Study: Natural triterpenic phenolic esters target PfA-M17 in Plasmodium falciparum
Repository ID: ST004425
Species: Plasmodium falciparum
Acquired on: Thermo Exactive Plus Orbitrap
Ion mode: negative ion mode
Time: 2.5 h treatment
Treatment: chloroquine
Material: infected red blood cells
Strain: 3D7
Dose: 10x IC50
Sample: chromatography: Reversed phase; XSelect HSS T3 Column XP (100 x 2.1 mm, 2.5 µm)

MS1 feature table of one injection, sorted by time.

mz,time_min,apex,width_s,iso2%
368.280,18.89,1.3e6,4,-
437.301,18.89,1.2e6,7,-
281.187,18.89,1.2e6,7,-
356.280,18.89,7.8e5,7,-
411.322,18.89,5.8e5,13,-
293.187,18.91,1.6e6,6,-
599.427,18.91,1.0e6,5,-
315.192,18.91,9.8e5,4,-
336.194,18.91,9.1e5,8,-
299.186,18.91,6.3e5,5,-
342.300,18.92,5.6e6,6,-
383.254,18.92,4.1e6,6,-
543.364,18.92,2.7e6,5,-
409.306,18.92,2.0e6,4,-
254.212,18.92,1.2e6,4,-
440.301,18.92,1.1e6,8,-
482.359,18.92,1.1e6,8,-
601.479,18.92,5.9e5,4,-
340.285,18.92,5.4e5,10,-
327.228,18.93,5.4e6,6,-
352.189,18.93,4.4e6,4,31
282.171,18.93,4.3e6,15,-
291.184,18.93,2.8e6,12,35
297.170,18.93,1.7e6,5,-
267.207,18.94,1.6e6,5,-
266.212,18.94,7.1e5,7,-
410.290,18.94,4.7e6,5,-
384.275,18.94,1.7e6,8,-
255.207,18.95,4.1e6,14,-
308.259,18.95,3.1e6,5,-
495.343,18.95,2.6e6,6,-
617.196,18.95,9.5e5,8,-
324.181,18.95,7.7e5,12,-
304.212,18.95,6.6e5,6,-
551.406,18.95,6.1e5,5,-
553.458,18.95,6.0e5,6,-
267.171,18.95,6.0e5,7,-
385.270,18.96,5.5e6,8,-
338.269,18.96,3.5e6,5,-
304.168,18.96,3.0e6,10,-
384.238,18.96,2.4e6,6,-
565.384,18.96,1.3e6,10,-
306.165,18.96,1.0e6,10,-
553.421,18.97,6.8e5,4,-
581.489,18.97,6.4e5,4,-
607.468,18.97,5.4e5,3,-
264.196,18.98,2.6e6,7,-
412.306,18.98,1.1e6,10,-
386.290,18.98,5.9e5,10,-
368.316,18.99,1.5e6,6,-
389.244,18.99,1.0e6,7,-
526.385,18.99,1.0e6,8,-
346.240,18.99,7.8e5,7,-
279.160,18.99,6.3e5,5,-
335.197,18.99,6.2e5,6,-
511.374,19.00,4.7e6,7,-
299.233,19.00,2.6e6,7,-
313.165,19.00,2.3e6,5,-
334.249,19.00,1.8e6,6,13
443.348,19.00,6.4e5,4,-
569.379,19.01,7.3e5,7,-
328.285,19.02,4.1e6,6,-
335.210,19.02,3.3e6,7,32
542.416,19.02,2.8e6,4,-
469.327,19.02,2.1e6,6,-
498.390,19.02,2.0e6,7,-
525.390,19.02,1.2e6,8,-
380.207,19.02,9.1e5,6,-
329.244,19.03,3.3e6,6,-
610.442,19.03,1.9e6,4,-
278.152,19.03,1.3e6,5,-
415.280,19.03,1.3e6,8,-
348.200,19.03,1.2e6,7,-
489.354,19.03,8.5e5,7,-
459.343,19.03,8.3e5,5,-
499.374,19.03,7.2e5,7,-
609.411,19.03,7.1e5,10,-
526.421,19.03,5.9e5,6,-
305.200,19.03,5.4e5,4,-
347.203,19.03,5.3e5,7,-
317.199,19.03,5.3e5,4,-
372.219,19.04,5.1e6,6,-
935.223,19.04,3.6e6,7,15
294.170,19.04,2.9e6,7,-
346.178,19.04,2.8e6,4,31
467.108,19.04,2.6e6,8,-
281.223,19.04,2.5e6,6,-
319.215,19.04,2.1e6,4,-
566.416,19.04,2.1e6,6,-
537.354,19.04,1.6e6,5,-
304.193,19.04,1.3e6,6,-
371.223,19.04,1.3e6,4,-
416.226,19.04,1.1e6,6,-
593.416,19.04,1.0e6,6,-
557.379,19.04,9.6e5,6,-
580.404,19.04,7.3e5,7,-
321.212,19.04,7.1e5,4,-
543.401,19.04,6.2e5,7,-
540.373,19.04,6.1e5,9,-
611.426,19.04,5.6e5,7,-
357.275,19.05,2.4e6,6,-
381.275,19.05,2.4e6,6,-
250.217,19.05,1.0e6,5,-
591.400,19.05,8.7e5,11,-
315.180,19.06,1.1e6,6,-
595.432,19.06,7.0e5,10,-
623.499,19.07,1.1e6,4,-
623.390,19.07,1.0e6,6,-
555.473,19.07,1.0e6,5,-
527.405,19.07,8.5e5,9,-
308.186,19.07,7.6e5,35,-
374.307,19.08,3.8e6,5,-
539.369,19.08,2.1e6,9,-
332.243,19.08,1.9e6,5,-
346.259,19.08,1.7e6,6,-
285.218,19.08,1.6e6,26,-
581.380,19.08,1.5e6,5,-
294.207,19.08,1.2e6,8,-
555.364,19.08,1.1e6,7,-
344.207,19.08,9.2e5,59,-
373.311,19.08,8.7e5,5,-
424.342,19.08,7.2e5,6,-
320.199,19.08,6.8e5,8,-
385.234,19.08,6.1e5,24,-
467.348,19.08,5.4e5,14,-
273.170,19.08,9.9e5,6,-
471.343,19.09,2.2e6,6,-
341.196,19.09,1.9e6,5,-
568.395,19.09,6.1e5,13,-
541.458,19.10,1.2e6,4,-
605.416,19.10,9.0e5,6,-
299.055,19.10,6.8e5,5,-
344.243,19.11,5.2e6,8,-
537.390,19.11,1.5e6,7,-
541.348,19.11,1.2e6,4,-
264.137,19.11,1.1e6,6,-
582.410,19.11,7.9e5,15,-
418.205,19.11,6.8e5,19,-
607.504,19.11,6.6e5,4,-
314.188,19.11,5.4e5,6,-
383.254,19.12,5.1e6,10,-
339.228,19.12,2.8e6,6,-
289.184,19.12,2.0e6,7,-
314.233,19.12,1.7e6,17,-
382.259,19.12,1.3e6,4,-
455.312,19.12,1.2e6,6,-
436.306,19.12,1.2e6,5,-
521.359,19.12,1.2e6,6,-
608.390,19.12,1.0e6,10,-
269.175,19.12,9.6e5,6,-
607.395,19.12,9.6e5,10,-
472.660,19.12,7.5e5,6,-
522.354,19.12,6.4e5,10,-
262.181,19.12,6.3e5,8,-
412.270,19.13,3.0e6,6,-
385.306,19.13,3.0e6,5,-
330.183,19.13,2.0e6,5,32
399.249,19.13,1.6e6,6,-
275.186,19.13,9.9e5,7,-
358.259,19.13,9.5e5,6,-
457.327,19.13,9.3e5,6,-
266.212,19.14,4.9e6,5,-
331.179,19.14,1.5e6,10,-
334.178,19.14,1.2e6,4,-
302.189,19.14,1.0e6,4,-
509.395,19.14,7.2e5,6,-
408.311,19.14,7.1e5,5,-
627.421,19.14,6.3e5,7,-
333.176,19.14,5.6e5,9,-
374.244,19.15,2.1e6,4,-
345.238,19.15,1.2e6,19,-
483.343,19.15,7.1e5,13,-
351.205,19.15,6.4e5,10,-
352.189,19.16,5.6e6,6,32
324.194,19.16,5.8e5,4,-
394.222,19.16,5.7e5,10,-
281.175,19.17,5.1e6,6,-
288.217,19.17,3.1e6,5,-
375.249,19.17,2.9e6,8,-
559.395,19.17,2.9e6,4,-
380.243,19.17,2.6e6,6,-
407.254,19.17,1.9e6,5,-
629.400,19.17,1.8e6,6,-
543.364,19.17,1.7e6,10,-
337.207,19.17,1.2e6,10,-
458.312,19.17,1.1e6,7,-
513.353,19.17,9.3e5,5,-
535.374,19.17,7.5e5,5,-
296.150,19.17,7.1e5,4,-
551.405,19.17,6.3e5,4,-
404.264,19.17,6.1e5,6,-
598.443,19.17,5.6e5,10,-
601.406,19.18,3.0e6,4,-
584.427,19.18,2.3e6,4,-
571.395,19.18,2.0e6,4,-
542.416,19.18,1.7e6,4,-
554.416,19.18,1.6e6,4,-
352.249,19.18,1.3e6,8,-
526.385,19.18,1.3e6,6,-
279.207,19.18,1.2e6,6,-
